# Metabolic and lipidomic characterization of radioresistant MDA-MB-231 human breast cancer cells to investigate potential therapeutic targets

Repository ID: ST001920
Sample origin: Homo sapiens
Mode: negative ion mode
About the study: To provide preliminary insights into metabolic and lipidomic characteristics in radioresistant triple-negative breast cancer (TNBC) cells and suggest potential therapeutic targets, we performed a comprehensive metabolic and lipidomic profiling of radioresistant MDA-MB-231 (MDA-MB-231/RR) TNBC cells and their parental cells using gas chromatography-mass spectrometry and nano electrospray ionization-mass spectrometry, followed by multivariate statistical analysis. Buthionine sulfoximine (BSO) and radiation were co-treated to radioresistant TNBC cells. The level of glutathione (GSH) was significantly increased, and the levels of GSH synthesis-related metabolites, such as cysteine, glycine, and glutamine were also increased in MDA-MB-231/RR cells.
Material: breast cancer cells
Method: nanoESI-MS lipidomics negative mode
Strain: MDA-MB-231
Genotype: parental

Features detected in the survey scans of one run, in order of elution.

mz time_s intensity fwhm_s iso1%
637.2 13 2.5e3 6 -
635.0 13 2.5e3 9 -
1062.5 13 2.5e3 10 -
784.0 13 3.7e3 3 -
597.2 13 3.6e3 5 -
749.6 13 3.2e3 7 -
579.9 13 3.0e3 1 -
511.7 13 2.6e3 3 -
567.2 13 5.2e3 7 -
1041.6 13 2.7e3 6 73
560.1 13 6.0e3 18 -
508.4 13 3.5e3 4 -
1040.2 13 3.3e3 4 -
632.0 13 3.3e3 8 -
862.7 13 2.4e3 3 -
775.6 13 4.7e3 6 -
834.5 13 3.5e3 5 -
632.6 13 3.4e3 7 -
883.6 13 3.4e3 8 49
832.3 13 2.8e3 11 -
761.5 14 5.6e3 9 -
808.1 14 5.4e3 2 -
746.5 14 3.1e3 5 -
831.6 14 2.8e3 10 -
623.2 14 2.6e3 4 -
819.6 14 2.6e3 3 -
838.5 14 2.4e3 7 -
863.0 14 2.4e3 1 -
763.2 14 2.3e3 5 -
761.2 14 6.4e3 9 -
588.0 14 5.5e3 4 -
607.0 14 4.4e3 5 -
635.0 14 3.1e3 11 -
804.4 14 3.0e3 10 -
846.4 14 2.9e3 3 56
1039.4 14 2.9e3 7 -
1067.7 14 2.7e3 9 -
621.0 14 2.7e3 1 -
484.1 14 2.7e3 6 -
634.3 14 2.3e3 6 -
596.3 14 4.9e3 2 -
618.3 14 3.1e3 5 -
719.6 14 2.9e3 5 -
777.5 14 2.4e3 8 -
613.1 14 4.7e3 6 -
834.2 14 3.4e3 2 -
550.3 14 3.2e3 6 -
861.9 14 2.8e3 1 -
773.7 14 2.6e3 7 -
811.4 14 2.4e3 12 -
835.5 14 5.6e3 2 -
748.6 14 5.3e3 6 -
590.2 14 4.5e3 5 -
1038.7 14 2.9e3 11 -
792.5 14 2.5e3 7 -
1042.6 14 2.5e3 5 -
745.5 14 2.4e3 3 -
593.4 14 4.3e3 5 -
812.6 14 2.7e3 6 -
600.0 14 2.6e3 8 -
533.6 14 2.5e3 4 -
506.7 14 2.4e3 6 -
808.0 15 5.9e3 7 -
790.4 15 4.4e3 9 55
774.6 15 3.3e3 10 -
613.4 15 3.3e3 1 -
757.3 15 2.8e3 3 -
626.3 15 2.5e3 5 51
758.3 15 4.9e3 7 -
533.4 15 3.1e3 6 -
766.6 15 2.8e3 6 -
716.6 15 2.4e3 5 -
886.8 15 4.9e3 1 -
1040.5 15 4.6e3 1 -
567.1 15 4.5e3 4 -
633.0 15 3.6e3 8 -
624.0 15 3.0e3 6 -
831.4 15 2.9e3 3 -
721.6 15 2.7e3 10 -
747.4 15 4.5e3 1 -
809.7 15 3.9e3 14 -
532.8 15 2.6e3 3 -
807.2 15 4.6e3 9 -
592.2 15 4.2e3 2 -
510.1 15 3.8e3 7 -
807.0 15 3.7e3 5 -
540.2 15 3.7e3 6 -
540.4 15 3.2e3 1 -
1064.6 15 2.9e3 5 -
776.7 15 2.8e3 2 -
831.9 15 2.5e3 3 -
620.1 15 2.4e3 12 -
861.4 15 3.8e3 4 -
1040.5 15 3.3e3 7 -
1037.1 15 2.5e3 8 -
578.1 15 5.2e3 11 -
784.0 15 4.3e3 8 -
558.1 15 4.0e3 8 -
775.5 15 3.3e3 2 -
889.5 15 3.1e3 2 -
1061.0 15 2.3e3 6 -
511.1 15 5.7e3 7 -
552.2 15 3.8e3 4 -
611.0 16 6.2e3 11 -
759.6 16 5.0e3 1 -
861.6 16 4.4e3 11 -
551.7 16 2.4e3 2 -
621.3 16 2.3e3 6 -
810.6 16 3.3e3 6 -
552.1 16 3.3e3 7 -
633.2 16 2.8e3 3 -
538.0 16 6.4e3 5 -
556.7 16 4.9e3 6 -
785.0 16 4.7e3 2 -
558.2 16 4.2e3 3 -
864.7 16 3.5e3 5 -
640.1 16 3.1e3 12 -
579.5 16 3.0e3 7 -
549.1 16 2.8e3 7 -
552.5 16 2.7e3 1 -
716.7 16 2.5e3 1 67
722.7 16 2.4e3 3 -
1062.5 16 2.3e3 13 -
624.4 16 2.3e3 1 -
809.2 16 2.9e3 1 -
1036.6 16 2.3e3 7 -
511.1 16 5.8e3 8 49
592.2 16 4.8e3 4 -
589.0 16 4.3e3 14 -
750.6 16 3.4e3 7 -
837.9 16 2.7e3 1 -
598.2 16 2.6e3 11 -
1041.6 16 2.6e3 9 -
773.6 16 2.5e3 8 -
568.2 16 5.9e3 5 -
595.2 16 5.5e3 3 -
611.4 16 5.3e3 6 -
609.7 16 4.9e3 4 -
862.7 16 3.7e3 2 -
833.6 16 3.2e3 9 -
591.3 16 3.1e3 5 -
837.4 16 3.1e3 4 -
549.4 16 2.8e3 3 -
619.1 16 2.7e3 5 -
722.5 16 2.6e3 9 -
805.5 16 3.7e3 9 -
617.0 16 3.6e3 9 -
832.7 16 2.9e3 4 -
623.9 16 2.5e3 6 -
762.1 16 2.5e3 2 -
1088.5 16 2.3e3 5 -
577.6 16 3.4e3 6 -
804.4 16 2.8e3 11 -
606.9 17 5.6e3 15 -
818.4 17 4.5e3 7 -
784.4 17 4.1e3 2 -
810.4 17 3.6e3 5 54
758.9 17 3.3e3 7 -
636.3 17 3.0e3 1 -
719.5 17 2.9e3 6 58
1062.8 17 2.8e3 17 -
842.5 17 2.4e3 4 58
835.6 17 5.8e3 4 65
560.5 17 5.2e3 3 -
816.5 17 2.7e3 6 -
508.2 17 2.6e3 5 -
583.8 17 6.1e3 3 -
557.0 17 5.1e3 6 -
785.1 17 4.3e3 1 -
593.1 17 4.2e3 7 -
774.5 17 3.4e3 4 -
577.0 17 3.4e3 3 -
1066.6 17 3.1e3 4 -
766.5 17 2.6e3 1 -
835.9 17 4.0e3 2 -
764.4 17 2.4e3 13 -
811.0 17 2.3e3 3 -
1042.7 17 2.3e3 5 -
820.4 17 2.3e3 5 -
596.2 17 5.8e3 9 -
808.4 17 4.9e3 12 -
616.3 17 4.2e3 2 -
614.2 17 3.4e3 6 -
813.7 17 2.5e3 3 -
747.6 17 6.3e3 2 -
808.0 17 5.3e3 3 -
630.9 17 3.3e3 9 -
576.3 17 3.1e3 4 -
618.1 17 3.0e3 4 -
611.9 17 4.4e3 1 -
809.9 17 3.6e3 14 -
533.1 17 3.1e3 5 -
575.8 17 2.7e3 2 -
750.7 17 2.5e3 3 -
532.9 17 2.5e3 3 -
566.5 17 6.1e3 1 -
818.4 17 4.4e3 10 -
534.0 17 4.0e3 5 -
550.2 17 4.0e3 16 -
540.1 17 4.0e3 7 -
861.7 17 3.7e3 3 -
1088.9 17 2.4e3 5 -
834.5 18 3.7e3 6 -
775.6 18 3.7e3 6 -
632.9 18 3.4e3 2 -
589.4 18 3.0e3 2 -
840.5 18 2.6e3 3 -
831.2 18 2.5e3 13 -
587.9 18 6.0e3 10 -
832.3 18 3.2e3 5 -
789.4 18 6.5e3 9 -
556.9 18 4.7e3 6 -
1012.8 18 3.2e3 3 -
783.6 18 3.0e3 2 -
888.3 18 2.7e3 4 -
626.1 18 2.4e3 9 -
583.6 18 5.3e3 4 -
609.5 18 5.2e3 3 -
808.6 18 4.1e3 2 -
718.7 18 3.9e3 2 -
551.2 18 3.3e3 8 -
778.7 18 2.5e3 1 -
777.6 18 2.5e3 1 77
857.6 18 2.4e3 9 -
888.6 18 3.9e3 4 85
596.9 18 3.1e3 6 -
844.4 18 2.5e3 9 -
790.9 18 2.3e3 2 -
567.1 18 4.7e3 6 -
718.6 18 4.5e3 8 -
633.9 18 2.9e3 13 -
636.4 18 2.3e3 17 -
582.3 18 4.6e3 5 -
576.1 18 3.3e3 8 -
859.4 18 2.7e3 3 -
859.6 18 2.4e3 6 -
1038.3 18 2.3e3 12 -
886.6 18 5.5e3 7 -
808.9 18 3.9e3 4 -
1014.5 18 2.4e3 7 75
784.9 19 4.1e3 1 -
508.5 19 3.4e3 4 -
804.6 19 2.7e3 4 -
761.1 19 6.5e3 4 46
862.6 19 3.3e3 9 -
819.5 19 3.1e3 7 -
746.6 19 3.1e3 6 -
639.9 19 3.1e3 15 -
620.2 19 2.4e3 6 -
821.7 19 2.4e3 1 -
593.3 19 4.1e3 8 -
551.1 19 3.5e3 6 -
889.6 19 3.3e3 4 67
790.4 19 4.2e3 9 53
593.2 19 3.9e3 7 -
580.2 19 3.8e3 6 -
1068.4 19 2.7e3 9 -
1068.6 19 2.7e3 11 -
844.5 19 2.7e3 7 -
633.3 19 2.3e3 3 -
807.3 19 5.2e3 2 -
600.0 19 3.0e3 7 -
719.0 19 2.7e3 1 -
534.2 19 4.6e3 7 -
612.8 19 4.2e3 2 -
577.9 19 3.7e3 1 -
552.4 19 2.9e3 4 -
886.2 19 2.9e3 2 -
614.8 19 2.6e3 8 -
716.6 19 2.3e3 2 -
616.0 19 5.4e3 9 -
510.2 19 3.5e3 4 -
722.6 19 2.5e3 3 -
617.6 19 2.4e3 3 -
538.6 20 4.9e3 4 -
606.7 20 4.7e3 8 -
592.4 20 3.3e3 1 -
719.6 20 3.2e3 5 -
631.3 20 2.7e3 5 -
595.4 20 4.7e3 2 -
597.2 20 3.3e3 10 -
618.1 20 2.9e3 6 -
649.1 20 2.7e3 6 -
1036.5 20 2.6e3 4 -
632.1 20 2.5e3 1 -
757.4 20 2.4e3 7 -
553.1 20 2.3e3 5 -
592.1 20 4.9e3 9 -
569.2 20 3.3e3 7 -
507.3 20 2.8e3 6 -
834.0 20 2.5e3 2 -
886.6 20 4.9e3 4 -
861.5 20 3.9e3 2 -
832.3 20 3.8e3 2 -
613.9 20 3.6e3 5 -
1040.7 20 3.5e3 7 -
750.6 20 3.3e3 5 59
1013.5 20 2.8e3 7 -
549.3 20 2.5e3 3 -
807.3 20 4.5e3 3 -
1041.0 20 3.0e3 3 -
1064.4 20 2.6e3 8 -
512.4 20 2.4e3 4 -
872.5 20 2.4e3 7 -
590.1 20 4.2e3 8 -
1066.4 20 3.0e3 16 -
883.6 20 3.0e3 8 -
589.5 20 3.0e3 4 -
632.3 20 2.9e3 2 -
1012.6 20 2.6e3 12 -
549.7 20 2.3e3 1 -
608.4 20 6.4e3 12 -
774.6 20 4.0e3 2 -
575.8 20 3.4e3 3 -
732.4 20 2.9e3 2 -
862.5 20 2.6e3 5 -
589.6 20 2.6e3 1 -
624.1 20 2.3e3 11 -
748.6 20 5.7e3 6 -
560.1 20 4.7e3 13 -
557.0 20 4.4e3 5 -
790.7 20 3.0e3 3 -
624.1 20 2.5e3 7 -
864.6 21 4.4e3 6 -
614.9 21 3.2e3 11 -
1065.4 21 2.8e3 10 -
809.2 21 2.5e3 1 -
792.6 21 2.4e3 1 -
761.7 21 4.3e3 2 -
834.4 21 4.0e3 3 -
615.6 21 3.9e3 3 -
512.2 21 2.9e3 9 -
1068.6 21 2.7e3 13 -
629.9 21 2.4e3 1 -
619.1 21 2.4e3 6 -
1086.9 21 2.3e3 3 -
507.1 21 3.2e3 9 -
630.1 21 2.8e3 5 -
484.1 21 2.3e3 13 -
537.9 21 5.1e3 3 -
758.1 21 4.8e3 17 -
607.2 21 4.1e3 1 -
784.2 21 3.6e3 3 -
533.1 21 3.0e3 4 -
810.1 21 2.8e3 1 -
863.2 21 2.6e3 1 -
785.3 21 6.0e3 2 -
588.2 21 5.5e3 8 -
576.1 21 3.7e3 6 -
722.6 21 3.1e3 4 -
775.8 21 3.0e3 2 -
886.6 21 5.6e3 6 -
806.4 21 3.6e3 2 -
831.8 21 2.7e3 5 -
812.5 21 2.7e3 6 -
648.1 21 2.6e3 2 -
762.5 21 2.6e3 4 -
630.5 21 2.6e3 9 -
773.5 21 2.5e3 1 -
511.7 21 2.4e3 2 -
559.3 21 6.0e3 2 -
599.9 21 3.1e3 6 -
819.4 21 3.0e3 5 -
549.0 21 3.0e3 4 -
804.5 21 2.7e3 8 -
623.3 21 2.6e3 2 -
1012.5 21 2.5e3 4 -
812.5 21 2.4e3 8 -
861.5 21 3.9e3 4 -
577.7 21 3.7e3 4 -
588.6 21 3.5e3 5 -
533.8 21 3.1e3 2 -
783.7 21 3.0e3 3 -
617.0 21 3.0e3 11 -
640.2 21 2.9e3 3 -
534.4 22 5.0e3 2 -
1065.4 22 2.9e3 11 -
623.1 22 2.5e3 7 -
836.6 22 3.9e3 4 -
618.2 22 3.2e3 7 -
844.4 22 2.7e3 5 -
818.4 22 5.2e3 15 -
582.1 22 4.9e3 5 -
595.6 22 3.7e3 3 -
637.0 22 2.3e3 6 -
568.2 22 6.3e3 6 47
597.5 22 3.9e3 16 -
576.1 22 3.8e3 6 -
835.2 22 3.8e3 2 -
861.6 22 3.8e3 7 -
614.0 22 3.7e3 13 -
1068.6 22 2.5e3 8 -
532.7 22 2.4e3 2 -
759.6 22 5.4e3 8 -
592.1 22 5.1e3 10 -
889.6 22 3.4e3 3 71
606.2 22 3.3e3 9 -
805.1 22 2.4e3 8 -
886.7 22 5.6e3 1 -
758.2 22 4.9e3 3 -
